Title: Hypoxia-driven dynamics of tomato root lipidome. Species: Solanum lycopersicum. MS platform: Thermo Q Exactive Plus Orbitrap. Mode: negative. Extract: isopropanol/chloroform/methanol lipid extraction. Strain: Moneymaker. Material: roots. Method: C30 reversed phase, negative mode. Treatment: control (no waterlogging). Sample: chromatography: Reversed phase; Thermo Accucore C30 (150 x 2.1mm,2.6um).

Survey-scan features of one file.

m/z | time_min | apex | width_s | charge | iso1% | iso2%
101.9227 | 38.52 | 2.3e5 | 76 | - | - | -
118.9314 | 38.52 | 2.2e5 | 62 | - | - | -
148.9379 | 38.52 | 1.9e5 | 8 | - | - | -
246.8237 | 38.52 | 1.8e5 | 14 | - | - | -
115.9147 | 38.52 | 1.5e5 | 11 | - | - | -
144.9794 | 38.52 | 1.1e5 | 11 | - | - | -
243.8241 | 38.52 | 1.1e5 | 13 | - | - | -
275.8958 | 38.52 | 1.0e5 | 35 | - | - | -
144.8967 | 38.52 | 9.2e4 | 14 | - | - | -
212.8490 | 38.52 | 8.9e4 | 8 | - | - | -
193.0274 | 38.52 | 8.7e4 | 18 | - | - | -
222.0304 | 38.52 | 8.7e4 | 21 | - | - | -
237.0803 | 38.52 | 8.2e4 | 14 | - | - | -
159.8839 | 38.52 | 7.7e4 | 18 | - | - | -
159.0391 | 38.52 | 7.4e4 | 48 | - | - | -
140.8987 | 38.52 | 7.3e4 | 18 | - | - | -
176.8868 | 38.52 | 7.2e4 | 18 | - | - | -
295.0065 | 38.52 | 6.9e4 | 18 | - | - | -
158.9818 | 38.52 | 6.8e4 | 14 | - | - | -
158.8850 | 38.52 | 6.6e4 | 14 | - | - | -
132.9714 | 38.52 | 6.5e4 | 24 | - | - | -
245.8241 | 38.52 | 6.2e4 | 11 | - | - | -
172.8889 | 38.52 | 6.0e4 | 31 | - | - | -
173.0297 | 38.52 | 5.6e4 | 16 | - | - | -
209.8493 | 38.52 | 5.3e4 | 13 | - | - | -
175.8879 | 38.52 | 5.2e4 | 40 | - | - | -
142.9794 | 38.52 | 4.9e4 | 8 | - | - | -
101.9400 | 38.54 | 1.4e5 | 27 | - | - | -
244.8230 | 38.54 | 8.8e4 | 24 | - | - | -
194.8826 | 38.54 | 8.1e4 | 25 | - | - | -
192.8820 | 38.54 | 7.8e4 | 13 | - | - | -
101.9286 | 38.54 | 7.0e4 | 22 | - | - | -
161.8846 | 38.57 | 1.3e5 | 14 | - | - | -
104.9276 | 38.57 | 7.0e4 | 43 | - | - | -
196.8783 | 38.57 | 5.6e4 | 21 | - | - | -
100.9357 | 38.57 | 5.3e4 | 25 | - | - | -
204.8820 | 38.57 | 5.2e4 | 32 | - | - | -
210.8482 | 38.57 | 5.0e4 | 16 | - | - | -
148.9177 | 38.60 | 4.1e5 | 60 | - | - | -
196.8847 | 38.60 | 6.8e4 | 38 | - | - | -
179.9830 | 38.60 | 5.0e4 | 59 | - | - | -
115.9150 | 38.62 | 1.9e5 | 13 | - | - | -
193.0377 | 38.62 | 1.7e5 | 27 | - | - | -
116.9689 | 38.62 | 1.3e5 | 24 | - | - | -
116.9228 | 38.62 | 1.1e5 | 25 | - | - | -
199.8825 | 38.62 | 8.0e4 | 35 | - | - | -
158.9675 | 38.62 | 7.4e4 | 14 | - | - | -
390.8706 | 38.62 | 6.7e4 | 21 | - | - | -
132.9170 | 38.62 | 6.5e4 | 25 | - | - | -
203.9361 | 38.62 | 6.4e4 | 65 | - | - | -
274.8959 | 38.65 | 4.0e5 | 43 | - | - | -
158.9771 | 38.65 | 3.9e5 | 19 | - | - | -
148.9379 | 38.65 | 2.4e5 | 38 | - | - | -
115.9227 | 38.65 | 1.6e5 | 48 | - | - | -
116.9306 | 38.65 | 1.1e5 | 59 | - | - | -
243.9059 | 38.65 | 5.8e4 | 13 | - | - | -
144.9160 | 38.67 | 1.3e5 | 21 | - | - | -
144.9279 | 38.67 | 1.1e5 | 45 | - | - | -
150.9153 | 38.67 | 8.9e4 | 40 | - | - | -
363.8764 | 38.67 | 5.2e4 | 30 | - | - | -
116.9327 | 38.67 | 5.0e4 | 56 | - | - | -
115.9159 | 38.70 | 2.0e5 | 13 | - | - | -
198.8846 | 38.70 | 5.9e4 | 38 | - | - | -
161.0445 | 38.73 | 8.0e4 | 8 | - | - | -
158.9110 | 38.73 | 5.0e4 | 8 | - | - | -
115.9607 | 38.75 | 1.8e5 | 24 | - | - | -
362.8756 | 38.75 | 1.4e5 | 48 | - | - | -
144.9164 | 38.75 | 1.3e5 | 24 | - | - | -
107.9249 | 38.75 | 9.5e4 | 19 | - | - | -
117.9238 | 38.78 | 2.9e5 | 123 | - | - | -
115.9150 | 38.78 | 1.9e5 | 11 | - | - | -
112.9977 | 38.78 | 7.9e4 | 30 | - | - | -
158.9674 | 38.78 | 6.3e4 | 6 | - | - | -
306.9066 | 38.78 | 6.1e4 | 29 | - | - | -
115.9237 | 38.81 | 2.1e5 | 46 | - | - | -
307.9043 | 38.81 | 1.1e5 | 52 | - | - | -
257.8565 | 38.81 | 7.9e4 | 36 | - | - | -
132.9273 | 38.81 | 7.2e4 | 92 | - | - | -
115.8785 | 38.83 | 1.9e5 | 16 | - | - | -
193.9308 | 38.83 | 1.3e5 | 60 | - | - | -
116.8859 | 38.83 | 1.2e5 | 35 | - | - | -
144.8656 | 38.83 | 1.2e5 | 30 | - | - | -
218.8522 | 38.86 | 1.5e5 | 65 | - | - | -
116.9232 | 38.86 | 1.3e5 | 27 | - | - | -
307.8809 | 38.86 | 1.0e5 | 79 | - | - | -
260.8437 | 38.86 | 6.4e4 | 52 | - | - | -
158.9675 | 38.89 | 6.5e4 | 6 | - | - | -
158.9089 | 38.89 | 6.3e4 | 45 | - | - | -
132.8723 | 38.89 | 5.9e4 | 35 | - | - | -
119.9333 | 38.89 | 5.3e4 | 11 | - | - | -
272.9014 | 38.89 | 5.2e4 | 32 | - | - | -
201.1126 | 38.91 | 3.7e5 | 6 | - | - | -
174.9332 | 38.91 | 3.5e5 | 8 | - | - | -
146.9379 | 38.91 | 3.2e5 | 6 | - | - | -
228.8534 | 38.91 | 3.0e5 | 59 | - | - | -
134.0460 | 38.91 | 1.8e5 | 8 | - | - | -
215.1283 | 38.91 | 1.6e5 | 8 | - | - | -
202.9284 | 38.91 | 1.5e5 | 10 | - | - | -
261.1346 | 38.91 | 1.5e5 | 6 | - | - | -
125.0232 | 38.91 | 1.2e5 | 14 | - | - | -
126.0184 | 38.91 | 1.1e5 | 8 | - | - | -
151.0390 | 38.91 | 1.0e5 | 8 | - | - | -
183.0655 | 38.91 | 1.0e5 | 21 | - | - | -
114.0183 | 38.91 | 9.2e4 | 16 | - | - | -
229.8536 | 38.91 | 8.9e4 | 19 | - | - | -
140.0341 | 38.91 | 8.3e4 | 8 | - | - | -
243.1238 | 38.91 | 7.7e4 | 10 | - | - | -
102.0182 | 38.91 | 7.2e4 | 10 | - | - | -
110.0235 | 38.91 | 6.8e4 | 10 | - | - | -
227.1286 | 38.91 | 6.7e4 | 22 | - | - | -
235.8199 | 38.91 | 6.0e4 | 27 | - | - | -
102.9478 | 38.91 | 5.9e4 | 6 | - | - | -
146.0528 | 38.91 | 5.1e4 | 30 | - | - | -
229.1078 | 38.91 | 5.1e4 | 27 | - | - | -
219.8514 | 38.94 | 5.0e4 | 46 | - | - | -
215.8591 | 38.94 | 5.0e4 | 44 | - | - | -
115.9153 | 38.99 | 1.9e5 | 29 | - | - | -
358.8262 | 38.99 | 1.2e5 | 82 | - | - | -
300.7842 | 38.99 | 1.1e5 | 66 | - | - | -
116.9150 | 38.99 | 4.9e4 | 32 | - | - | -
115.9596 | 39.02 | 2.0e5 | 21 | - | - | -
299.7765 | 39.02 | 8.3e4 | 106 | - | - | -
159.0400 | 39.02 | 6.0e4 | 47 | - | - | -
315.7713 | 39.04 | 7.8e4 | 52 | - | - | -
260.9051 | 39.07 | 6.9e4 | 44 | - | - | -
100.9647 | 39.07 | 4.9e4 | 51 | - | - | -
351.9071 | 39.10 | 6.1e4 | 51 | - | - | -
144.9167 | 39.12 | 1.5e5 | 30 | - | - | -
418.8763 | 39.12 | 1.2e5 | 90 | 1 | 44 | -
158.9676 | 39.12 | 7.4e4 | 30 | - | - | -
132.9169 | 39.12 | 5.9e4 | 21 | - | - | -
112.9801 | 39.18 | 6.1e4 | 8 | - | - | -
132.8727 | 39.20 | 6.0e4 | 13 | - | - | -
116.9234 | 39.23 | 1.4e5 | 32 | - | - | -
130.9277 | 39.26 | 4.5e5 | 19 | - | - | -
189.9308 | 39.26 | 5.9e4 | 63 | - | - | -
139.0025 | 39.31 | 1.5e5 | 973 | - | - | -
144.9164 | 39.31 | 1.2e5 | 63 | - | - | -
415.8814 | 39.31 | 6.1e4 | 79 | - | - | -
115.9152 | 39.34 | 1.7e5 | 44 | - | - | -
115.9254 | 39.34 | 9.9e4 | 10 | - | - | -
116.9682 | 39.34 | 9.0e4 | 49 | - | - | -
319.7771 | 39.34 | 8.5e4 | 27 | - | - | -
115.9159 | 39.36 | 1.8e5 | 13 | - | - | -
116.9237 | 39.36 | 1.5e5 | 10 | - | - | -
116.8867 | 39.36 | 9.5e4 | 24 | - | - | -
201.8489 | 39.36 | 5.9e4 | 78 | - | - | -
115.9072 | 39.36 | 4.9e4 | 46 | - | - | -
115.8793 | 39.42 | 1.8e5 | 36 | - | - | -
144.8657 | 39.42 | 1.1e5 | 46 | - | - | -
132.9169 | 39.42 | 6.1e4 | 76 | - | - | -
115.9236 | 39.49 | 1.8e5 | 70 | - | - | -
115.9605 | 39.49 | 1.7e5 | 19 | - | - | -
144.9798 | 39.49 | 1.1e5 | 27 | - | - | -
100.9245 | 39.52 | 4.4e5 | 6 | - | - | -
193.9307 | 39.52 | 1.1e5 | 17 | - | - | -
144.9276 | 39.52 | 1.1e5 | 41 | - | - | -
158.9818 | 39.52 | 5.5e4 | 11 | - | - | -
115.9589 | 39.57 | 1.5e5 | 14 | - | - | -
116.9237 | 39.57 | 1.3e5 | 16 | - | - | -
158.9675 | 39.57 | 6.0e4 | 17 | - | - | -
100.9245 | 39.60 | 4.5e5 | 9 | - | - | -
158.9100 | 39.62 | 5.2e4 | 46 | - | - | -
103.9299 | 39.73 | 7.8e4 | 71 | - | - | -
100.9245 | 39.78 | 4.5e5 | 9 | - | - | -
158.9096 | 39.89 | 4.9e4 | 9 | - | - | -
193.9308 | 39.91 | 1.1e5 | 16 | - | - | -
130.9277 | 39.94 | 4.4e5 | 27 | - | - | -
115.9151 | 39.94 | 1.6e5 | 66 | - | - | -
158.9677 | 39.94 | 5.4e4 | 19 | - | - | -
115.9597 | 39.99 | 1.6e5 | 37 | - | - | -
116.9683 | 39.99 | 8.0e4 | 57 | - | - | -
144.8665 | 40.04 | 9.7e4 | 50 | - | - | -
100.9245 | 40.09 | 4.1e5 | 16 | - | - | -
116.9237 | 40.09 | 1.1e5 | 28 | - | - | -
115.9159 | 40.15 | 1.7e5 | 15 | - | - | -
158.9676 | 40.15 | 5.2e4 | 11 | - | - | -
130.9277 | 40.25 | 3.9e5 | 12 | - | - | -
158.9676 | 40.25 | 5.4e4 | 41 | - | - | -
193.9308 | 40.27 | 1.1e5 | 46 | - | - | -
116.9237 | 40.27 | 1.0e5 | 12 | - | - | -
116.9327 | 40.30 | 7.8e4 | 15 | - | - | -
115.8780 | 40.34 | 1.3e5 | 18 | - | - | -
130.9277 | 40.37 | 4.0e5 | 10 | - | - | -
112.9977 | 40.37 | 8.7e4 | 10 | - | - | -
115.9158 | 40.40 | 1.4e5 | 9 | - | - | -
116.9236 | 40.42 | 1.1e5 | 7 | - | - | -
112.9807 | 40.42 | 5.0e4 | 13 | - | - | -
127.0388 | 40.54 | 1.3e5 | 135 | - | - | -
144.9165 | 40.54 | 1.1e5 | 38 | - | - | -
100.9245 | 40.57 | 4.0e5 | 12 | - | - | -
115.8779 | 40.57 | 1.2e5 | 14 | - | - | -
116.8872 | 40.68 | 5.5e4 | 13 | - | - | -
130.9277 | 40.70 | 3.7e5 | 18 | - | - | -
100.9245 | 40.73 | 4.6e5 | 21 | - | - | -
115.8789 | 40.76 | 1.6e5 | 22 | - | - | -
144.8652 | 40.76 | 1.0e5 | 14 | - | - | -
130.9277 | 40.82 | 4.4e5 | 8 | - | - | -
